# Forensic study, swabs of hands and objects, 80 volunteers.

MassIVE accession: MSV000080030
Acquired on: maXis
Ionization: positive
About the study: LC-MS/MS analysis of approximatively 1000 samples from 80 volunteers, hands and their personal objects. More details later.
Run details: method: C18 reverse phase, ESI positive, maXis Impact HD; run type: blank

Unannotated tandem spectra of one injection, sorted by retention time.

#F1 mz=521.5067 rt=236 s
519.185 285
519.031 333
509.479 269
507.979 365
507.508 365
499.012 478
498.501 999
498.495 290
484.837 279
483.218 338
483.149 295
475.220 263
471.022 311
461.148 285
450.081 295
449.507 403
424.952 279
420.053 322
417.478 274
415.235 274
406.988 279
393.905 252
337.094 279
321.924 306
320.915 301
301.131 285
297.242 338
289.121 247
275.109 269
255.020 333
246.924 381
237.090 252
233.085 387
217.914 290
209.125 344
188.107 430

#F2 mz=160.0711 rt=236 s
160.067 816
141.955 535
136.026 633
125.091 225
113.963 647
101.946 563
90.988 788
77.006 999

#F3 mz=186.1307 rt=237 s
186.129 297
183.126 53
182.994 81
182.128 68
181.123 210
180.980 54
179.028 64
168.924 70
167.107 53
164.113 77
163.138 89
163.114 999
163.077 75
162.006 66
161.103 77
153.095 66
146.108 81
145.104 97
131.027 66
130.091 58
128.097 48
127.108 123
127.093 323
125.982 62
123.083 52
122.103 66
103.078 55
103.043 56
99.065 55
97.045 51
95.089 48
89.040 52
84.959 80
79.017 69
77.006 62
75.022 61

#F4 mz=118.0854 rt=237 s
118.085 999
93.968 285

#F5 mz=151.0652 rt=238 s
151.065 313
149.061 67
148.819 544
137.055 440
132.001 999
119.017 395
118.017 425

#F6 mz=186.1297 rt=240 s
186.128 866
182.121 87
181.127 397
171.991 115
167.035 92
165.107 175
164.142 92
164.117 377
163.116 999
162.001 105
161.105 98
159.008 93
146.101 97
146.069 84
146.043 92
145.103 405
143.996 112
139.052 97
139.014 82
127.092 594
126.991 85
125.058 95
125.031 105
120.047 89
117.978 105
113.965 115
100.063 105
99.061 105
98.058 80
97.988 92
96.897 82
93.031 100
91.056 90
89.042 79
86.104 98
84.959 98

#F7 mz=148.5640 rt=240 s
130.008 745
127.120 224
127.013 865
125.005 910
117.985 671
117.920 775
117.073 999

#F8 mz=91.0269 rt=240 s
88.022 999

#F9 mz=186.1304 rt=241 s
186.130 736
182.125 63
181.125 370
180.030 88
177.007 58
165.073 96
164.117 371
164.089 72
163.114 999
163.072 99
162.856 63
162.007 89
161.964 52
161.110 75
159.063 104
157.021 53
147.100 79
145.103 143
143.996 72
143.963 86
140.990 88
128.949 65
127.092 151
125.989 95
125.069 108
115.996 88
108.057 75
107.053 75
103.059 76
102.971 76
101.045 94
100.047 101
99.062 140
95.010 72
84.959 105
77.048 55

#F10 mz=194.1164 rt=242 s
194.115 999
191.995 260
175.034 173
172.015 177
169.977 260
165.004 192
136.067 181
136.042 230
135.039 215
134.009 177
133.965 140
116.000 124
107.086 151

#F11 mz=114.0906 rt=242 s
114.124 200
114.091 999
113.873 213
113.060 142

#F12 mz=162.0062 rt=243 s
162.008 623
160.080 791
159.932 143
152.062 649
151.061 661
150.890 571
149.067 934
143.997 779
142.064 753
140.981 532
138.043 779
138.027 739
137.055 999
135.961 506
133.026 623
129.134 221
128.052 571
122.053 688
122.018 545
121.104 921
119.019 934
98.988 688
94.001 571

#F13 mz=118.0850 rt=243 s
118.088 999
91.054 348
86.870 367

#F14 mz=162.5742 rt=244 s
160.072 843
151.063 688
148.838 415
145.113 428
144.928 182
144.061 558
143.995 934
140.062 999
140.028 506
139.979 571
139.815 234
137.057 700
128.091 597
128.052 726
126.997 986
110.039 779
97.991 584

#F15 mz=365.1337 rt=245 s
365.136 999
363.198 152
362.891 107
359.242 191
347.316 331
342.171 202
322.095 270
321.211 202
314.975 67
305.240 286
299.027 225
286.918 270
284.073 236
272.100 432
265.151 247
242.914 427
222.943 264
213.044 253
204.082 303
201.083 275
197.119 337

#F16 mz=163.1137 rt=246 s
163.114 999
160.065 150
154.054 175
153.953 161
149.961 79
149.067 311
145.108 197
143.989 215
143.001 175
141.981 215
141.018 186
140.059 258
137.155 104
137.059 229
127.096 165
110.037 172
99.065 193
97.990 179

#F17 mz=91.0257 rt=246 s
88.024 999
79.015 636

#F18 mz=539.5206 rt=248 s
521.530 408
519.524 421
516.534 326
516.490 353
510.498 415
510.021 380
509.555 340
507.990 496
507.491 333
502.365 510
499.069 340
499.002 428
498.487 999
498.265 489
496.319 442
491.024 340
480.992 380
452.002 340
451.482 387
448.084 333
442.480 476
436.985 326
428.389 442
404.473 367
398.800 387
395.460 496
374.852 353
368.673 374
349.929 326
348.978 367
339.986 394
339.279 333
281.916 374
238.948 340
231.075 394
154.086 415

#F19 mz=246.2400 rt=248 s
246.240 999
235.078 46
229.072 107
228.228 110
228.186 66
226.199 69
222.928 73
222.107 37
222.042 82
220.094 43
213.009 82
209.156 28
205.005 96
201.040 80
199.145 62
187.069 20
186.996 43
186.963 82
163.003 101
159.005 98
149.924 98
125.040 94
115.075 82
106.086 183
102.091 84
85.062 89
84.957 23

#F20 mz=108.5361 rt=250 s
107.022 923
106.027 999
100.100 424
100.039 378
98.019 757
97.993 817
87.005 923
78.870 91

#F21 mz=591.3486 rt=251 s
561.542 63
504.283 60
502.944 62
500.945 101
499.171 57
492.086 62
487.264 55
453.126 56
450.380 78
427.932 57
427.307 76
407.072 70
376.910 59
364.942 63
337.104 70
327.066 63
314.079 63
288.888 67
280.779 60
279.235 76
279.198 228
278.189 999
277.928 87
277.097 55
243.283 97
239.056 80
234.134 77
233.134 353
218.102 164
207.106 73
205.101 64
194.102 56
191.082 137
189.888 78
155.084 78
117.071 84

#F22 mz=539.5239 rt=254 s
527.489 330
527.010 406
518.995 383
511.496 353
509.990 646
507.988 458
507.498 999
498.985 533
498.594 406
498.494 841
498.190 390
493.154 413
488.841 390
473.947 323
458.078 390
451.153 330
449.116 421
441.978 526
439.145 315
438.246 330
420.876 398
404.993 443
395.979 436
395.481 346
373.072 330
358.241 436
348.981 436
346.894 413
330.957 368
297.095 315
266.927 406
248.996 413
229.958 308
226.887 315
170.971 390
121.104 338

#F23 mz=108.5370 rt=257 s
97.987 802
97.035 816
89.008 999
87.006 802

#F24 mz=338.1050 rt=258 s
338.104 999
336.126 494
319.290 299
313.995 371
313.368 412
311.176 803
310.965 556
301.977 525
294.111 628
275.692 721
275.161 124
269.111 535
263.109 309
263.002 494
255.049 474
246.883 433
245.150 597
237.038 433

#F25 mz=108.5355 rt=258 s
106.036 680
98.027 916
97.029 999

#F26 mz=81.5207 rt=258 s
79.017 999

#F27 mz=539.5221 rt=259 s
513.466 364
510.992 351
510.495 734
510.013 351
508.008 397
507.504 774
505.542 450
504.130 370
498.994 688
498.483 999
489.878 318
460.220 390
453.968 324
441.376 417
435.391 364
400.099 377
398.891 318
395.487 384
368.452 390
365.098 311
347.141 357
340.932 324
330.967 337
321.936 364
311.969 337
297.924 331
283.085 370
269.075 437
265.108 370
260.962 318
249.903 370
234.904 397
229.923 410
221.207 390
175.998 450
150.968 390

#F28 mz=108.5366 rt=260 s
106.029 801
102.864 813
102.013 999
98.982 372
97.991 837
97.964 302
96.012 859
88.022 732

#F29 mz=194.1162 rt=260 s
194.116 999
174.031 492
173.007 457
169.974 295
154.938 352
153.071 366
151.107 408
135.045 549
134.007 274
117.090 422
116.002 239
102.876 267
97.989 366

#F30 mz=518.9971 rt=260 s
517.461 164
516.475 256
508.008 283
498.589 276
498.497 999
489.562 125
478.041 256
473.986 131
462.069 270
458.159 151
436.977 276
431.934 263
413.996 315
408.128 381
395.900 276
395.469 408
372.423 342
368.963 368
366.155 230
360.920 440
351.183 112
337.093 204
323.935 329
272.923 388
269.937 348
267.841 368
258.978 250
253.119 151
243.233 59
225.136 250
225.011 342
185.079 85
136.072 217

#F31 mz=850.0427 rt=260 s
809.013 172
808.000 999
805.974 304
771.137 188
764.923 259
736.709 274
694.983 172
693.972 167
688.093 188
685.894 167
683.523 284
677.005 228
675.993 238
674.788 193
647.186 167
625.842 228
622.787 279
604.499 269
579.183 218
546.578 335
538.794 157
524.184 203
491.966 233
481.799 228
464.345 249
416.808 228
388.996 213
359.932 188
349.951 390
336.870 188
333.170 188
324.948 284
281.939 254
248.925 183
236.974 370
230.926 167

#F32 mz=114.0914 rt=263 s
114.092 999
103.518 55

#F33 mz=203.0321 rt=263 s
198.996 441
194.982 207
187.009 459
178.978 468
169.082 405
163.006 558
162.010 423
161.967 441
161.062 765
145.909 153
143.992 999
137.961 414
134.977 702
115.992 549
102.975 558

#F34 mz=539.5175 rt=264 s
519.008 497
516.529 345
511.356 294
507.995 578
507.605 259
507.504 999
499.513 223
499.100 299
498.993 243
498.487 898
492.077 284
489.967 416
453.958 243
452.936 274
451.959 274
451.494 228
433.940 406
432.939 238
426.999 254
425.144 269
404.861 294
395.485 375
386.976 396
348.985 249
319.929 365
291.998 340
289.006 401
287.106 274
262.947 269
250.910 355
248.949 238
227.939 279
194.951 274
186.119 259
181.095 380
138.078 233

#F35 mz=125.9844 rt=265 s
106.037 342
102.969 335
97.031 643
84.958 999

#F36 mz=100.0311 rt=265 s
97.026 433
94.518 165
90.530 999
85.522 312
82.015 312

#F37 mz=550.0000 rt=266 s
541.098 422
531.496 422
530.085 431
527.982 541
527.507 376
527.009 477
526.973 394
526.480 495
522.324 660
519.017 760
510.197 467
509.997 458
507.510 999
507.304 467
498.478 449
468.513 449
460.788 403
452.995 513
452.005 596
451.504 605
407.040 532
402.090 394
400.851 467
396.980 477
346.738 412
343.201 394
328.077 651
315.186 605
284.022 458
253.046 440
234.913 467
233.073 422
147.008 376
133.975 596
115.960 550
95.008 586

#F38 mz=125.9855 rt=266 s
124.033 927
102.972 999
84.955 528
81.033 842

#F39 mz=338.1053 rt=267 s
333.181 837
333.054 324
331.203 621
320.915 742
319.958 581
314.062 594
309.149 850
308.189 607
305.025 473
304.993 675
293.185 594
290.902 810
289.084 473
277.104 702
267.106 715
261.927 405
220.859 553
217.926 797
199.053 742
196.952 526
181.085 837
176.973 540
161.060 553
82.028 999

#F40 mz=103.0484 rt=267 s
103.051 310
100.034 999
100.013 82
97.029 443
97.016 373
88.022 879
84.963 480
81.015 461
